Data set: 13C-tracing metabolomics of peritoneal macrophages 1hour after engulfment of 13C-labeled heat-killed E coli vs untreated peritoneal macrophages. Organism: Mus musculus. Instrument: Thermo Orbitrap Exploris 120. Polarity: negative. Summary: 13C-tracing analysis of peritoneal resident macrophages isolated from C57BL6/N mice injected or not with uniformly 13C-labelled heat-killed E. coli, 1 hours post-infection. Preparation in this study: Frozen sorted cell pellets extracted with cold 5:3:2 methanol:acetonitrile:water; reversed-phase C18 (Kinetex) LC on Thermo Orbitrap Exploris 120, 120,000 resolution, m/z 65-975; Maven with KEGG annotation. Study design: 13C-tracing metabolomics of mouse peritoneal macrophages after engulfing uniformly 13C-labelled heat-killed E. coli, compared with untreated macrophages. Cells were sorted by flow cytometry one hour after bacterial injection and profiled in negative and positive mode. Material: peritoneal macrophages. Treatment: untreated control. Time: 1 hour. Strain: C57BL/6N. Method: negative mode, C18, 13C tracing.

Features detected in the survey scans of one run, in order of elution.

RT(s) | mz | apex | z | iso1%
109 | 501.271 | 1.1e5 | - | -
109 | 356.016 | 1.0e5 | - | -
109 | 476.178 | 1.0e5 | - | -
109 | 199.134 | 1.0e6 | 1 | 16
109 | 155.071 | 8.8e5 | - | -
109 | 445.244 | 8.4e5 | 1 | 32
109 | 508.240 | 4.2e5 | - | -
109 | 286.087 | 3.3e5 | - | -
109 | 321.081 | 2.5e5 | - | -
109 | 438.198 | 2.1e5 | - | -
109 | 341.124 | 2.1e5 | - | -
109 | 153.056 | 2.0e5 | - | -
109 | 71.014 | 1.8e5 | - | -
109 | 436.182 | 1.8e5 | - | -
109 | 481.221 | 1.8e5 | - | -
109 | 242.148 | 1.5e5 | - | -
109 | 437.158 | 1.5e5 | - | -
109 | 269.176 | 1.3e5 | - | -
109 | 508.204 | 1.3e5 | - | -
109 | 411.179 | 1.3e5 | - | -
109 | 293.124 | 1.0e5 | - | -
109 | 135.045 | 1.0e5 | - | -
110 | 389.218 | 5.2e5 | 1 | 17
110 | 433.208 | 4.8e5 | 1 | 28
110 | 121.030 | 3.8e5 | - | -
110 | 447.134 | 3.8e5 | - | -
110 | 146.025 | 3.3e5 | - | -
110 | 464.177 | 2.7e5 | - | -
110 | 156.991 | 1.6e5 | - | -
110 | 563.180 | 1.5e5 | - | -
110 | 445.172 | 1.4e5 | - | -
110 | 165.092 | 1.2e5 | - | -
110 | 357.156 | 1.0e6 | - | -
110 | 401.182 | 8.4e5 | 1 | 26
110 | 277.051 | 7.4e5 | - | -
110 | 445.208 | 5.3e5 | 1 | 24
110 | 596.220 | 4.0e5 | - | -
110 | 171.066 | 3.3e5 | - | -
110 | 321.156 | 2.9e5 | - | -
110 | 281.122 | 1.8e5 | - | -
110 | 491.250 | 1.8e5 | - | -
110 | 189.077 | 1.7e5 | - | -
110 | 633.149 | 1.7e5 | - | -
110 | 339.163 | 1.7e5 | - | -
110 | 276.058 | 1.3e5 | - | -
110 | 135.045 | 1.1e5 | - | -
110 | 412.967 | 8.9e5 | - | -
110 | 283.119 | 8.9e5 | 1 | 18
110 | 429.177 | 6.3e5 | - | -
110 | 267.124 | 6.1e5 | 1 | 17
110 | 368.977 | 5.9e5 | - | -
110 | 247.155 | 5.6e5 | - | -
110 | 327.164 | 3.1e5 | - | -
110 | 353.161 | 2.8e5 | - | -
110 | 151.076 | 2.7e5 | - | -
110 | 583.381 | 2.3e5 | - | -
110 | 496.240 | 1.9e5 | - | -
110 | 331.213 | 1.9e5 | - | -
110 | 459.187 | 1.8e5 | - | -
110 | 421.208 | 1.6e5 | - | -
110 | 407.192 | 1.4e5 | - | -
110 | 267.073 | 1.4e5 | - | -
110 | 494.224 | 1.2e5 | - | -
110 | 478.229 | 1.2e5 | - | -
110 | 463.219 | 1.2e5 | - | -
110 | 462.162 | 9.8e4 | - | -
111 | 99.045 | 9.1e5 | - | -
111 | 371.171 | 8.6e5 | 1 | 20
111 | 295.119 | 8.6e5 | 1 | 21
111 | 129.092 | 7.3e5 | - | -
111 | 363.202 | 6.4e5 | 1 | 25
111 | 341.161 | 6.2e5 | 1 | 20
111 | 503.286 | 3.4e5 | - | -
111 | 195.066 | 2.1e5 | - | -
111 | 349.187 | 1.7e5 | - | -
111 | 377.218 | 1.6e5 | - | -
111 | 379.197 | 1.6e5 | - | -
111 | 522.219 | 1.4e5 | - | -
111 | 420.187 | 1.2e5 | - | -
111 | 550.251 | 1.1e5 | - | -
111 | 227.165 | 1.1e5 | - | -
111 | 505.266 | 1.1e5 | - | -
111 | 251.129 | 9.5e4 | - | -
111 | 387.166 | 9.7e5 | 1 | 24
111 | 269.140 | 5.4e5 | - | -
111 | 433.244 | 4.7e5 | - | -
111 | 339.145 | 4.0e5 | - | -
111 | 419.192 | 3.8e5 | - | -
111 | 225.077 | 3.1e5 | - | -
111 | 385.150 | 2.8e5 | - | -
111 | 475.219 | 2.6e5 | - | -
111 | 209.118 | 2.1e5 | - | -
111 | 358.159 | 1.9e5 | - | -
111 | 265.108 | 1.6e5 | - | -
111 | 566.282 | 1.6e5 | - | -
111 | 490.193 | 1.4e5 | - | -
111 | 143.108 | 1.3e5 | - | -
111 | 68.996 | 1.2e5 | - | -
111 | 478.193 | 1.1e5 | - | -
111 | 449.203 | 1.1e5 | - | -
111 | 159.939 | 1.0e5 | - | -
111 | 404.156 | 9.7e4 | - | -
111 | 504.209 | 8.7e4 | - | -
111 | 297.135 | 9.8e5 | - | -
111 | 127.001 | 9.7e5 | - | -
111 | 113.061 | 4.9e5 | - | -
111 | 320.190 | 4.9e5 | - | -
111 | 289.166 | 4.6e5 | - | -
111 | 146.966 | 3.7e5 | - | -
111 | 419.229 | 2.9e5 | - | -
111 | 293.143 | 2.5e5 | - | -
111 | 492.209 | 2.4e5 | - | -
111 | 189.150 | 2.3e5 | - | -
111 | 559.276 | 2.2e5 | - | -
111 | 427.161 | 1.6e5 | - | -
111 | 513.234 | 1.5e5 | - | -
111 | 345.050 | 1.5e5 | - | -
111 | 194.049 | 1.4e5 | - | -
111 | 409.163 | 1.3e5 | - | -
111 | 421.244 | 1.2e5 | - | -
111 | 299.113 | 6.6e5 | - | -
111 | 417.177 | 5.4e5 | - | -
111 | 359.066 | 4.7e5 | - | -
111 | 235.098 | 3.4e5 | - | -
111 | 253.093 | 3.2e5 | - | -
111 | 313.115 | 2.3e5 | - | -
111 | 448.182 | 2.0e5 | - | -
111 | 225.062 | 2.0e5 | - | -
111 | 435.203 | 1.9e5 | - | -
111 | 355.195 | 1.4e5 | - | -
111 | 237.113 | 1.1e5 | - | -
111 | 217.072 | 1.0e5 | - | -
111 | 418.172 | 9.5e4 | - | -
112 | 431.192 | 8.9e5 | 1 | 24
112 | 327.145 | 8.1e5 | 1 | 22
112 | 285.134 | 7.9e5 | 1 | 21
112 | 165.041 | 7.0e5 | - | -
112 | 375.239 | 6.2e5 | - | -
112 | 255.124 | 4.4e5 | - | -
112 | 434.167 | 2.5e5 | - | -
112 | 477.234 | 1.3e5 | - | -
112 | 520.240 | 1.2e5 | - | -
112 | 371.208 | 8.5e5 | 1 | 20
112 | 295.137 | 6.2e5 | - | -
112 | 369.156 | 3.8e5 | - | -
112 | 159.066 | 3.5e5 | - | -
112 | 283.104 | 3.0e5 | - | -
112 | 245.176 | 2.7e5 | - | -
112 | 341.179 | 2.4e5 | - | -
112 | 309.134 | 1.8e5 | - | -
112 | 349.142 | 1.5e5 | - | -
112 | 407.148 | 1.4e5 | - | -
112 | 517.229 | 1.1e5 | - | -
112 | 519.281 | 1.1e5 | - | -
112 | 227.129 | 9.7e5 | 1 | 15
112 | 582.378 | 8.1e5 | - | -
112 | 403.234 | 4.9e5 | - | -
112 | 360.175 | 3.0e5 | - | -
112 | 473.203 | 2.3e5 | - | -
112 | 415.161 | 2.2e5 | - | -
112 | 434.203 | 2.0e5 | - | -
112 | 491.286 | 1.6e5 | - | -
112 | 338.060 | 1.5e5 | - | -
112 | 419.265 | 1.2e5 | - | -
112 | 489.234 | 3.1e5 | - | -
112 | 160.936 | 2.3e5 | - | -
112 | 487.219 | 2.2e5 | - | -
112 | 193.087 | 1.6e5 | - | -
112 | 407.184 | 1.5e5 | - | -
112 | 324.179 | 1.4e5 | - | -
112 | 303.218 | 1.1e5 | - | -
113 | 347.171 | 9.2e5 | 1 | 17
113 | 311.150 | 4.9e5 | - | -
113 | 285.207 | 4.5e5 | - | -
113 | 534.985 | 3.2e5 | - | -
113 | 355.140 | 2.9e5 | - | -
113 | 374.190 | 2.9e5 | - | -
113 | 503.250 | 2.3e5 | - | -
113 | 515.214 | 2.2e5 | - | -
113 | 433.281 | 2.2e5 | - | -
113 | 568.362 | 2.0e5 | - | -
113 | 506.990 | 1.7e5 | - | -
113 | 419.151 | 1.6e5 | - | -
113 | 223.028 | 1.5e5 | - | -
113 | 506.224 | 1.5e5 | - | -
113 | 161.100 | 1.0e6 | - | -
113 | 373.150 | 9.7e5 | 1 | 23
113 | 487.255 | 4.2e5 | - | -
113 | 475.255 | 3.7e5 | - | -
113 | 144.045 | 3.3e5 | - | -
113 | 325.129 | 3.2e5 | - | -
113 | 383.171 | 3.0e5 | - | -
113 | 573.292 | 2.8e5 | - | -
113 | 247.192 | 2.8e5 | - | -
113 | 682.257 | 2.4e5 | - | -
113 | 256.192 | 2.3e5 | - | -
113 | 183.066 | 2.2e5 | - | -
113 | 240.096 | 1.3e5 | - | -
113 | 237.098 | 9.6e5 | - | -
113 | 429.249 | 4.8e5 | - | -
